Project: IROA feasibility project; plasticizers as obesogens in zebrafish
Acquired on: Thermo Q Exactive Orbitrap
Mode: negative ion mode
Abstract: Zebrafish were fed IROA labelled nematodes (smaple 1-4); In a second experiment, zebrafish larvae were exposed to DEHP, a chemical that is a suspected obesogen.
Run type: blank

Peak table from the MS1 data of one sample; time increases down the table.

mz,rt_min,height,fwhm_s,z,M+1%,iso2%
143.036,13.24,6.6e3,4,-,-,-
92.025,13.24,2.9e4,11,-,-,-
413.156,13.24,2.0e4,2,1,26,-
84.990,13.24,1.1e4,3,-,-,-
403.127,13.24,6.1e3,2,-,-,-
367.150,13.25,1.5e4,2,-,-,-
82.971,13.25,1.2e4,40,-,-,-
91.030,13.25,1.1e4,7,-,-,-
347.200,13.26,7.8e3,3,-,-,-
239.069,13.27,2.3e4,2,-,-,-
142.982,13.27,6.1e3,3,-,-,-
313.239,13.28,1.7e4,3,1,14,-
112.953,13.28,8.2e3,14,-,-,-
112.998,13.29,2.7e4,3,-,-,-
91.030,13.31,1.1e4,9,-,-,-
271.229,13.31,1.5e4,3,-,-,-
119.025,13.31,7.7e3,5,-,-,-
208.014,13.32,6.6e3,2,-,-,-
90.999,13.33,1.3e4,6,-,-,-
113.017,13.34,8.2e3,46,-,-,-
103.976,13.35,6.3e3,2,-,-,-
112.999,13.36,3.3e4,2,-,-,-
87.008,13.36,1.3e4,58,-,-,-
568.840,13.36,6.1e3,3,-,-,-
94.925,13.38,8.9e3,39,-,-,-
271.228,13.39,1.1e4,2,-,-,-
168.030,13.41,7.2e3,7,-,-,-
92.025,13.42,3.0e4,11,-,-,-
512.879,13.42,6.3e3,4,-,-,-
112.989,13.43,1.9e4,5,-,-,-
325.184,13.44,4.3e4,14,1,22,-
101.981,13.44,6.2e3,1,-,-,-
299.223,13.44,9.5e3,2,-,-,-
91.030,13.44,1.3e4,27,-,-,-
131.035,13.45,8.1e3,7,-,-,-
172.941,13.45,6.4e3,8,-,-,-
173.082,13.45,6.1e3,5,-,-,-
90.998,13.46,1.2e4,5,-,-,-
94.980,13.47,7.2e3,1,-,-,-
311.975,13.49,7.4e3,2,-,-,-
271.228,13.50,9.6e3,3,-,-,-
555.217,13.51,7.2e3,2,-,-,-
137.986,13.53,6.4e3,2,-,-,-
329.233,13.53,6.2e3,6,-,-,-
533.182,13.53,6.3e3,8,-,-,-
228.994,13.54,6.0e3,1,-,-,-
92.007,13.54,4.6e4,44,-,-,-
345.133,13.54,3.7e4,3,1,20,-
92.025,13.54,2.8e4,12,-,-,-
110.036,13.54,7.5e3,2,-,-,-
413.119,13.55,7.9e3,2,-,-,-
126.881,13.55,7.1e3,7,-,-,-
221.154,13.56,8.4e3,3,-,-,-
315.254,13.56,6.8e3,4,-,-,-
224.141,13.57,9.9e3,3,-,-,-
327.196,13.59,6.4e3,2,-,-,-
229.009,13.62,1.4e4,2,-,-,-
218.986,13.62,6.3e3,3,-,-,-
247.134,13.62,7.9e3,3,-,-,-
107.036,13.62,7.8e3,2,-,-,-
269.213,13.63,9.9e3,3,-,-,-
271.228,13.63,9.9e3,3,-,-,-
259.037,13.65,3.3e4,3,1,16,-
112.998,13.65,2.4e4,3,-,-,-
90.999,13.65,1.3e4,14,-,-,-
656.882,13.66,6.7e3,5,-,-,-
208.098,13.68,8.4e3,2,-,-,-
249.964,13.68,6.8e3,5,-,-,-
313.239,13.70,1.1e4,2,-,-,-
256.098,13.70,8.7e3,2,-,-,-
269.213,13.71,7.2e3,7,-,-,-
646.859,13.73,7.7e3,11,-,-,-
88.004,13.73,6.4e3,4,-,-,-
419.303,13.73,9.6e3,3,-,-,-
112.989,13.74,2.1e4,5,-,-,-
219.893,13.74,5.9e3,1,-,-,-
325.184,13.75,4.5e4,5,-,-,-
176.936,13.75,2.4e4,1,-,-,-
158.978,13.75,2.0e4,1,-,-,-
78.958,13.75,1.3e4,2,-,-,-
92.025,13.75,2.8e4,7,-,-,-
88.988,13.75,5.8e3,2,-,-,-
84.990,13.76,1.1e4,30,-,-,-
326.187,13.76,1.0e4,5,-,-,-
111.020,13.77,6.0e3,2,-,-,-
94.980,13.77,1.1e4,56,-,-,-
297.243,13.77,6.3e3,2,-,-,-
271.228,13.78,1.6e4,2,1,25,-
222.077,13.78,9.4e3,3,-,-,-
114.019,13.79,6.5e3,1,-,-,-
172.868,13.80,7.2e3,14,-,-,-
568.840,13.81,7.3e3,5,-,-,-
172.941,13.81,5.9e3,3,-,-,-
578.867,13.82,1.3e4,79,-,-,-
337.206,13.83,2.4e4,3,1,22,-
416.895,13.83,6.6e3,15,-,-,-
138.019,13.83,6.0e3,5,-,-,-
107.036,13.84,1.0e4,5,-,-,-
136.051,13.84,8.4e3,1,-,-,-
124.052,13.84,6.6e3,2,-,-,-
240.911,13.84,6.3e3,3,-,-,-
198.894,13.85,6.1e3,1,-,-,-
285.243,13.85,6.1e3,2,-,-,-
277.180,13.86,6.5e3,2,-,-,-
113.017,13.87,7.8e3,51,-,-,-
171.067,13.87,5.9e3,1,-,-,-
228.994,13.87,5.8e3,3,-,-,-
419.303,13.88,9.1e3,2,-,-,-
433.104,13.90,1.5e4,2,1,40,14
90.999,13.90,1.3e4,3,-,-,-
166.040,13.91,2.9e4,3,1,10,-
423.074,13.91,2.8e4,3,1,34,45
211.046,13.91,2.3e4,3,1,7,-
387.098,13.91,1.4e4,2,1,35,16
243.196,13.91,7.7e3,2,-,-,-
149.009,13.91,6.9e3,2,-,-,-
249.964,13.91,6.1e3,2,-,-,-
167.038,13.91,2.5e4,3,-,-,-
83.036,13.91,1.3e4,42,-,-,-
329.233,13.92,5.9e3,1,-,-,-
297.244,13.92,1.5e4,3,-,-,-
313.239,13.92,1.1e4,2,-,-,-
173.082,13.92,6.6e3,4,-,-,-
339.199,13.93,1.8e4,8,1,29,-
381.232,13.93,1.7e4,3,1,14,-
233.155,13.93,1.3e4,2,-,-,-
100.961,13.94,2.3e4,91,-,-,-
636.826,13.95,6.8e3,4,-,-,-
271.228,13.96,1.3e4,3,-,-,-
90.999,13.97,1.2e4,2,-,-,-
257.132,13.98,3.3e4,3,1,15,28
187.097,13.98,8.2e3,10,-,-,-
78.958,13.99,6.0e3,5,-,-,-
425.257,14.00,9.2e3,3,-,-,-
729.178,14.00,8.8e3,12,-,-,-
307.194,14.01,1.4e4,3,1,15,-
721.149,14.01,6.8e3,4,-,-,-
165.019,14.02,1.0e4,112,-,-,-
291.159,14.02,1.4e4,4,-,-,-
84.990,14.02,9.5e3,64,-,-,-
269.213,14.04,7.1e3,3,-,-,-
92.025,14.04,3.6e4,20,-,-,-
297.244,14.05,1.0e4,3,-,-,-
262.976,14.06,6.7e3,1,-,-,-
730.178,14.06,6.6e3,3,-,-,-
207.139,14.07,8.0e3,3,-,-,-
107.036,14.08,7.8e3,7,-,-,-
155.021,14.10,6.1e3,3,-,-,-
91.030,14.10,1.2e4,21,-,-,-
118.041,14.10,8.0e3,21,-,-,-
719.151,14.11,6.3e3,13,-,-,-
870.543,14.11,6.3e3,4,-,-,-
90.999,14.13,1.1e4,5,-,-,-
656.882,14.13,6.2e3,4,-,-,-
247.171,14.14,1.6e4,3,1,12,-
297.244,14.14,6.5e3,2,-,-,-
829.581,14.15,2.0e4,32,-,-,-
361.205,14.16,4.0e4,3,1,20,-
120.996,14.16,2.4e4,3,-,-,-
429.194,14.16,6.6e3,2,-,-,-
122.036,14.16,6.1e3,4,-,-,-
269.213,14.16,9.0e3,3,-,-,-
299.260,14.17,2.3e4,5,1,22,-
512.879,14.18,7.0e3,12,-,-,-
90.998,14.19,1.2e4,3,-,-,-
271.229,14.20,3.0e4,3,1,21,-
829.584,14.21,2.2e4,2,-,-,-
92.025,14.21,3.2e4,7,-,-,-
239.059,14.21,2.6e4,27,-,-,-
291.159,14.21,1.2e4,7,-,-,-
88.004,14.23,6.4e3,3,-,-,-
265.127,14.24,1.1e4,3,-,-,-
112.998,14.24,2.4e4,4,-,-,-
91.030,14.24,1.3e4,9,-,-,-
124.052,14.25,6.2e3,2,-,-,-
339.199,14.26,1.3e4,7,-,-,-
90.999,14.26,1.2e4,4,-,-,-
351.221,14.28,8.8e3,3,-,-,-
832.607,14.30,7.0e3,2,-,-,-
444.892,14.31,9.2e3,4,-,-,-
157.052,14.31,7.3e3,1,-,-,-
122.036,14.31,7.2e3,3,-,-,-
94.925,14.31,1.0e4,17,-,-,-
269.213,14.32,9.6e3,3,-,-,-
366.874,14.32,6.0e3,2,-,-,-
92.025,14.33,3.6e4,6,-,-,-
299.260,14.35,4.4e4,3,1,19,-
92.007,14.36,3.9e4,29,-,-,-
395.247,14.37,7.4e3,2,-,-,-
291.159,14.38,1.0e4,3,-,-,-
92.025,14.38,3.6e4,3,-,-,-
90.999,14.38,1.1e4,2,-,-,-
87.008,14.38,9.9e3,38,-,-,-
96.960,14.41,1.1e4,22,-,-,-
212.979,14.41,6.3e3,4,-,-,-
230.899,14.43,6.8e3,3,-,-,-
435.236,14.45,6.7e3,2,-,-,-
367.247,14.46,1.8e4,3,1,24,-
321.210,14.47,1.1e4,3,-,-,-
501.210,14.48,5.8e3,2,-,-,-
286.944,14.51,1.4e4,3,-,-,-
870.546,14.51,7.9e3,7,-,-,-
491.180,14.51,5.9e3,1,-,-,-
288.941,14.51,1.6e4,2,-,-,-
164.836,14.51,6.2e3,2,-,-,-
92.025,14.52,3.5e4,7,-,-,-
269.213,14.52,1.2e4,2,-,-,-
305.176,14.52,8.0e3,10,1,22,-
122.036,14.52,6.7e3,3,-,-,-
434.862,14.52,6.0e3,3,-,-,-
192.928,14.53,5.9e3,2,-,-,-
896.558,14.55,7.3e3,5,-,-,-
180.900,14.56,1.3e4,327,-,-,-
249.186,14.56,1.6e4,2,-,-,-
83.036,14.56,1.1e4,8,-,-,-
367.247,14.58,1.4e4,3,1,14,-
893.409,14.58,5.9e3,11,-,-,-
121.052,14.59,7.5e3,3,-,-,-
829.580,14.60,2.5e4,25,-,-,-
172.868,14.60,9.5e3,39,-,-,-
277.145,14.61,2.5e4,3,1,10,-
295.228,14.61,1.8e4,3,1,28,-
82.971,14.62,1.2e4,27,-,-,-
137.024,14.64,6.9e3,7,-,-,-
94.925,14.64,1.1e4,8,-,-,-
459.162,14.66,1.2e4,4,1,33,-
92.025,14.67,4.0e4,10,-,-,-
535.179,14.67,9.2e3,26,-,-,-
242.943,14.67,6.6e3,4,-,-,-
878.219,14.69,8.3e3,17,-,-,-
297.244,14.69,1.8e4,8,-,-,-
154.037,14.69,6.2e3,3,-,-,-
124.052,14.69,1.3e4,2,-,-,-
121.052,14.69,1.2e4,2,-,-,-
107.044,14.69,1.1e4,2,-,-,-
163.063,14.69,1.1e4,3,-,-,-
333.221,14.70,6.2e3,2,-,-,-
249.964,14.71,6.9e3,16,-,-,-
168.989,14.72,6.6e3,12,-,-,-
829.582,14.72,2.7e4,11,-,-,-
136.910,14.72,7.9e3,66,-,-,-
879.219,14.72,7.8e3,9,-,-,-
299.260,14.73,3.1e4,3,1,21,-
893.409,14.73,7.1e3,6,-,-,-
168.030,14.73,6.7e3,3,-,-,-
92.025,14.74,4.2e4,4,-,-,-
869.181,14.74,6.0e3,7,-,-,-
163.063,14.74,8.2e3,2,-,-,-
148.051,14.74,8.0e3,2,-,-,-
295.228,14.74,6.2e3,3,-,-,-
877.220,14.75,1.3e4,21,-,-,-
535.171,14.75,9.7e3,2,-,-,-
126.881,14.75,9.1e3,30,-,-,-
867.191,14.75,8.0e3,8,1,75,-
85.004,14.76,2.7e4,13,-,-,-
297.186,14.76,9.9e3,3,-,-,-
501.209,14.76,6.0e3,3,-,-,-
94.925,14.77,9.0e3,3,-,-,-
218.986,14.77,7.8e3,2,-,-,-
122.036,14.79,1.3e4,3,-,-,-
148.051,14.79,8.6e3,1,-,-,-
804.567,14.79,1.1e4,108,-,-,-
315.076,14.80,6.4e3,5,-,-,-
92.025,14.81,4.4e4,3,-,-,-
269.213,14.81,1.2e4,3,-,-,-
166.040,14.81,1.1e4,3,-,-,-
896.558,14.81,6.3e3,9,-,-,-
333.937,14.81,6.2e3,3,-,-,-
241.055,14.82,4.6e4,3,1,15,-
497.092,14.82,2.3e4,3,1,48,64
163.063,14.82,8.4e3,3,-,-,-
107.025,14.82,6.5e3,4,-,-,-
507.122,14.82,2.1e4,3,-,-,-
508.121,14.82,1.2e4,3,1,48,-
285.065,14.82,1.1e4,3,-,-,-
224.028,14.82,1.1e4,2,-,-,-
225.025,14.82,8.3e3,2,-,-,-
91.022,14.82,7.6e3,16,-,-,-
211.046,14.83,9.2e3,3,-,-,-
167.038,14.83,9.1e3,4,-,-,-
345.185,14.83,2.4e4,2,1,30,-
311.201,14.84,2.8e4,3,1,25,-
94.925,14.84,9.8e3,9,-,-,-
879.220,14.84,6.9e3,7,-,-,-
381.161,14.84,6.0e3,2,-,-,-
870.190,14.86,6.7e3,2,-,-,-
297.244,14.86,9.1e3,3,-,-,-
126.905,14.86,6.4e3,12,-,-,-
187.097,14.87,8.1e3,11,-,-,-
84.990,14.87,7.1e3,5,-,-,-
803.562,14.88,3.4e4,143,-,-,-
299.260,14.88,1.3e4,3,-,-,-
163.063,14.90,7.9e3,1,-,-,-
108.020,14.90,7.0e3,2,-,-,-
826.556,14.90,6.2e3,15,-,-,-
249.149,14.95,1.6e4,3,-,-,-
92.025,14.96,4.3e4,8,1,4,-
92.007,14.96,3.6e4,4,-,-,-
94.925,14.96,9.3e3,6,-,-,-
534.184,14.96,6.4e3,4,-,-,-
297.244,14.97,2.4e4,2,1,20,-
896.571,14.97,7.3e3,5,-,-,-
90.998,14.98,1.0e4,2,-,-,-
82.971,14.98,1.1e4,42,-,-,-
481.105,14.99,1.0e4,7,-,-,-
542.840,14.99,6.0e3,2,-,-,-
93.020,15.03,7.4e3,1,-,-,-
758.049,15.03,3.1e4,3,1,48,25
731.030,15.03,9.8e3,2,-,-,-
144.031,15.03,7.0e3,1,-,-,-
741.059,15.04,1.7e4,2,1,40,-
394.889,15.05,9.0e3,15,-,-,-
172.958,15.05,6.5e3,5,-,-,-
852.578,15.06,7.5e3,3,1,48,-
339.291,15.06,7.2e3,2,-,-,-
159.067,15.06,6.7e3,4,-,-,-
107.025,15.06,5.8e3,3,-,-,-
90.999,15.06,9.8e3,2,-,-,-
646.859,15.06,6.2e3,2,-,-,-
870.543,15.07,7.7e3,32,-,-,-
299.260,15.07,1.1e4,3,-,-,-
896.558,15.07,7.1e3,9,1,64,-
222.850,15.07,6.4e3,4,-,-,-
92.025,15.08,4.9e4,1,-,-,-
174.002,15.08,6.5e3,2,-,-,-
168.030,15.08,6.0e3,9,-,-,-
92.007,15.08,3.4e4,24,-,-,-
271.229,15.09,2.6e4,3,1,23,-
297.244,15.09,2.3e4,3,1,26,-
108.020,15.10,7.4e3,4,-,-,-
164.836,15.10,6.1e3,7,-,-,-
168.989,15.11,7.0e3,6,-,-,-
146.923,15.11,7.0e3,4,-,-,-
830.582,15.12,1.3e4,57,-,-,-
269.213,15.13,1.9e4,3,1,20,-
83.036,15.13,1.1e4,22,-,-,-
829.581,15.15,3.1e4,30,-,-,-
490.185,15.15,5.9e3,4,-,-,-
148.052,15.16,1.0e4,3,-,-,-
171.067,15.16,8.9e3,2,-,-,-
186.079,15.16,6.5e3,2,-,-,-
113.036,15.16,6.4e3,3,-,-,-
656.882,15.16,6.2e3,2,-,-,-
147.067,15.16,5.9e3,3,-,-,-
159.067,15.16,6.9e3,3,-,-,-
107.025,15.16,6.5e3,6,-,-,-
90.998,15.18,9.9e3,6,-,-,-
896.571,15.18,7.6e3,4,-,-,-
326.903,15.18,7.5e3,4,-,-,-
344.280,15.18,1.1e4,3,-,-,-
334.252,15.18,8.8e3,2,-,-,-
240.911,15.18,6.1e3,2,-,-,-
104.025,15.19,6.4e3,1,-,-,-
95.025,15.19,6.5e3,2,-,-,-
182.897,15.19,5.9e3,2,-,-,-
264.161,15.20,9.2e3,3,-,-,-
93.020,15.21,7.6e3,8,-,-,-
92.025,15.24,4.8e4,4,-,-,-
297.243,15.24,9.1e3,3,-,-,-
611.160,15.24,3.8e4,3,1,38,16
95.025,15.25,8.9e3,1,-,-,-
104.025,15.25,8.3e3,1,-,-,-
82.029,15.25,7.7e3,2,-,-,-
826.557,15.25,7.4e3,3,-,-,-
568.840,15.26,8.2e3,15,-,-,-
128.878,15.26,6.8e3,1,-,-,-
154.037,15.26,6.1e3,4,-,-,-
170.871,15.27,1.3e4,140,-,-,-
97.040,15.27,5.8e3,2,-,-,-
269.131,15.28,6.6e3,4,-,-,-
147.067,15.29,7.3e3,4,-,-,-
896.558,15.30,6.4e3,2,1,68,-
83.036,15.30,1.1e4,26,-,-,-
429.286,15.31,7.3e3,2,-,-,-
173.082,15.32,8.2e3,7,-,-,-
144.057,15.34,6.3e3,2,-,-,-
156.057,15.34,6.0e3,2,-,-,-
299.260,15.34,7.7e3,3,-,-,-
144.031,15.34,7.5e3,5,-,-,-
264.161,15.35,6.7e3,4,-,-,-
90.009,15.35,6.9e3,3,-,-,-
220.853,15.36,9.0e3,13,-,-,-
829.584,15.37,2.8e4,8,-,-,-
92.007,15.38,3.2e4,11,-,-,-
147.067,15.40,1.2e4,2,-,-,-
159.067,15.40,1.2e4,1,-,-,-
175.062,15.40,8.6e3,2,-,-,-
138.067,15.40,7.7e3,1,-,-,-
150.067,15.40,7.4e3,1,-,-,-
186.079,15.40,7.2e3,3,-,-,-
144.057,15.40,7.0e3,1,-,-,-
134.072,15.40,6.8e3,5,-,-,-
82.041,15.40,6.4e3,3,-,-,-
82.971,15.40,1.1e4,9,-,-,-
107.025,15.40,1.1e4,3,-,-,-
108.020,15.40,8.8e3,5,-,-,-
121.040,15.40,7.0e3,2,-,-,-
97.040,15.40,6.0e3,5,-,-,-
297.244,15.42,7.6e3,3,-,-,-
94.925,15.42,1.2e4,25,-,-,-
